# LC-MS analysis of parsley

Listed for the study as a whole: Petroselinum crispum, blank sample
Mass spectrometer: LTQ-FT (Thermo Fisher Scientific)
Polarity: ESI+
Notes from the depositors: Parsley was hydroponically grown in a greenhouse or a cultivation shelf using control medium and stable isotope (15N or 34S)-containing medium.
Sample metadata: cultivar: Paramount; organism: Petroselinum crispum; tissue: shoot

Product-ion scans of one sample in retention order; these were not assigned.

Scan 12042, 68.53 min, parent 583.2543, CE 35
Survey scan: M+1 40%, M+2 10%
low abundance (0-5%): 539.385 209.015 540.372 237.289 510.369 253.191. less abundant (5-30%): 298.164 565.373 299.180 566.354 269.233. abundant (30-100%): 297.154.

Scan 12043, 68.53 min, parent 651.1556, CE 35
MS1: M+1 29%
low abundance (0-5%): 433.115 475.173. less abundant (5-30%): 565.132. abundant (30-100%): 271.071 519.156.

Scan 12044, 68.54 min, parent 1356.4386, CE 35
low abundance (0-5%): 1197.771 1154.692 1303.056 1128.713. less abundant (5-30%): 570.476 1192.644 1183.464 1155.508 1199.227 1337.814 1297.330 1269.407 1219.071 1248.573. abundant (30-100%): 1198.395 1247.458 1304.072 1231.922.

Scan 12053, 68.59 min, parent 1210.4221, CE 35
less abundant (5-30%): 1193.694 1079.110 702.539 913.648 551.901. abundant (30-100%): 1175.806 1191.726 811.461 917.534 1192.700 650.796 473.437 976.945 450.915 1074.204.

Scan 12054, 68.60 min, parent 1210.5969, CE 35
less abundant (5-30%): 1096.186 1153.529 503.454. abundant (30-100%): 1192.526 1157.087 1194.808 832.320 1017.738 1117.562 1133.268 723.500 1037.566 630.266 787.466 1160.707 1087.220 1179.264 697.364.

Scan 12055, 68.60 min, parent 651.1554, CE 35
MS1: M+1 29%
low abundance (0-5%): 475.230 633.298 632.405. less abundant (5-30%): 433.124 565.251. abundant (30-100%): 271.063 519.183.

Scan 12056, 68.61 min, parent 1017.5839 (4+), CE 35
abundant (30-100%): 1183.470 1063.815 1354.376 855.789 957.511 996.338 961.398 1380.244 998.971 883.571 979.034 765.412 943.292 1155.950 989.960 999.892 1232.281 1339.772.

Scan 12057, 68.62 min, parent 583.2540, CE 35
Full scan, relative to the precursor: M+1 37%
low abundance (0-5%): 539.395 209.033 285.301 540.447. less abundant (5-30%): 298.194 565.368 299.181 566.376 269.156. abundant (30-100%): 297.153.

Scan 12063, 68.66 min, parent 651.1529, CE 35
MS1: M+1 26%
low abundance (0-5%): 475.073 403.236 633.400 184.010. less abundant (5-30%): 433.091 565.074. abundant (30-100%): 271.149 519.137.

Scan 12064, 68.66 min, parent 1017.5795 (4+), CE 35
abundant (30-100%): 999.366 1155.711 1063.859 1120.085 987.830 879.070 869.044 970.600 992.101 989.975 1183.293 1268.425 930.779 983.882 1113.055 854.822 765.772 1413.274.

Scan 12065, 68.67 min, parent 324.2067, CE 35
low abundance (0-5%): 212.131. abundant (30-100%): 268.175.

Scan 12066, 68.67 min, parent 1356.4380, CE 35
low abundance (0-5%): 1077.087 456.408 1289.045. less abundant (5-30%): 1218.855 1183.819 1303.531 1155.045 570.517 1304.347 1338.678 1269.500 1297.591 1183.204 1248.533 1335.170. abundant (30-100%): 1198.370 1247.519 1232.061.

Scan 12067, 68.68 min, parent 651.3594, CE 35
low abundance (0-5%): 475.224 633.392. less abundant (5-30%): 565.076 433.017. abundant (30-100%): 271.148 519.135.

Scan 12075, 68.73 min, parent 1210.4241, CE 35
less abundant (5-30%): 1171.071 433.307 1036.639 896.381 583.629 1171.855 777.154 1176.816 778.439 1175.942 544.584. abundant (30-100%): 1192.995 1191.376 1044.314 1201.859 1198.167 787.714.

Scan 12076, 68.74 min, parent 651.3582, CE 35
low abundance (0-5%): 433.207 475.219 633.268 501.279 403.127. less abundant (5-30%): 565.193. abundant (30-100%): 271.078 519.236.

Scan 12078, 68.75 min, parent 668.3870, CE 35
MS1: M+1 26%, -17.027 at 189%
less abundant (5-30%): 621.993 636.142 491.018 641.215 580.189 396.173 517.840 514.839 640.385 631.589 629.931 626.985 597.470 506.437 524.011 292.174. abundant (30-100%): 649.817 650.688.

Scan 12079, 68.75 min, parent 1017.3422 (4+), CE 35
abundant (30-100%): 1268.787 998.467 988.039 990.399 639.518 983.165 661.955 831.164 996.374 854.688 1246.355 967.829 803.333 779.523 944.035 1063.668 999.336 691.001.

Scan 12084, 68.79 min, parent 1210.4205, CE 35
less abundant (5-30%): 1165.461 1176.357 1047.153 887.710 817.395 1088.235 759.772 1088.868 1105.567. abundant (30-100%): 1191.516 1182.912 1121.522 812.646 1117.996 1106.692 1044.657 1021.342 1192.761.

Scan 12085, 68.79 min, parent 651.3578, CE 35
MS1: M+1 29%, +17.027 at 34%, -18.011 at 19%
low abundance (0-5%): 433.143 475.156. less abundant (5-30%): 565.132. abundant (30-100%): 271.063 519.139.

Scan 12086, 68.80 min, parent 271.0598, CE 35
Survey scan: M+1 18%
low abundance (0-5%): 192.991 197.019 137.056 163.024 212.093 213.026. less abundant (5-30%): 203.076 243.106 229.966 235.243 261.910 144.847 142.965 156.990 201.148. abundant (30-100%): 152.963 253.235 228.948.

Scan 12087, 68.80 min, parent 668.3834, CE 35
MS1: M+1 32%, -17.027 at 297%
less abundant (5-30%): 642.292 595.891 638.105 432.180 471.212 506.170 488.921 217.191 648.188 607.415 606.660 622.112 652.846 310.096 633.557 593.203 488.308. abundant (30-100%): 650.240.

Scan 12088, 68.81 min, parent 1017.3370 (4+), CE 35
abundant (30-100%): 972.900 765.592 990.570 1000.115 763.284 962.667 1063.511 970.492 1183.416 1015.723 1247.211 1217.608 998.709 1155.521 1406.150 630.907 929.151 714.105.

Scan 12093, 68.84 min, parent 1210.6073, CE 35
less abundant (5-30%): 1036.064 700.411 596.451 1156.459 1105.910 1148.732 674.475 1124.592 864.598 897.410. abundant (30-100%): 1089.375 1164.588 1192.045 1126.783 868.407 838.189 778.216 1192.906.

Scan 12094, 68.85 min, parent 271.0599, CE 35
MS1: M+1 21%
less abundant (5-30%): 243.081 225.036 229.168 203.081 230.134 145.056 226.082 252.254 118.999 171.095 193.060 210.819 158.847 185.094 157.118 189.154. abundant (30-100%): 152.989 253.200.

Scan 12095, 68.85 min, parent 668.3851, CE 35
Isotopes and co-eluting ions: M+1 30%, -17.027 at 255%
abundant (30-100%): 649.613 621.487 555.670 488.450 650.933 446.286 498.266 524.070 471.466 596.751 577.996 527.497 601.014 636.536 544.229 334.291 646.275 327.317.

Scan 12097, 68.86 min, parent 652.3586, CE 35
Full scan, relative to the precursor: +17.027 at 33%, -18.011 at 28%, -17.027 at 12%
low abundance (0-5%): 434.207 565.453 185.098 432.943 404.233 596.760 639.995 589.857. less abundant (5-30%): 633.617 566.305 476.190 634.549. abundant (30-100%): 271.092 272.149 520.197 519.346.

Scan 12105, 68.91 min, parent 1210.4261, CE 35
less abundant (5-30%): 793.309 915.521 875.573 548.962 1131.104 936.641 1181.533 1173.596. abundant (30-100%): 1191.954 750.009 1189.541 1126.631 998.242 1192.570 729.484.

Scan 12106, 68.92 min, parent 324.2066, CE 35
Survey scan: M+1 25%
low abundance (0-5%): 212.142. abundant (30-100%): 268.167.

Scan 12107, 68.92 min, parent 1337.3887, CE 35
less abundant (5-30%): 1243.035 1250.291 1264.459. abundant (30-100%): 1300.834 1209.667 1205.119 1174.504 968.081.

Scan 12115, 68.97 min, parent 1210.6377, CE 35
less abundant (5-30%): 863.012 886.759 611.459 1134.051 1190.367 765.868 645.427 1193.553. abundant (30-100%): 1047.671 1086.268 1112.403 461.363 674.537 1167.013 530.469.
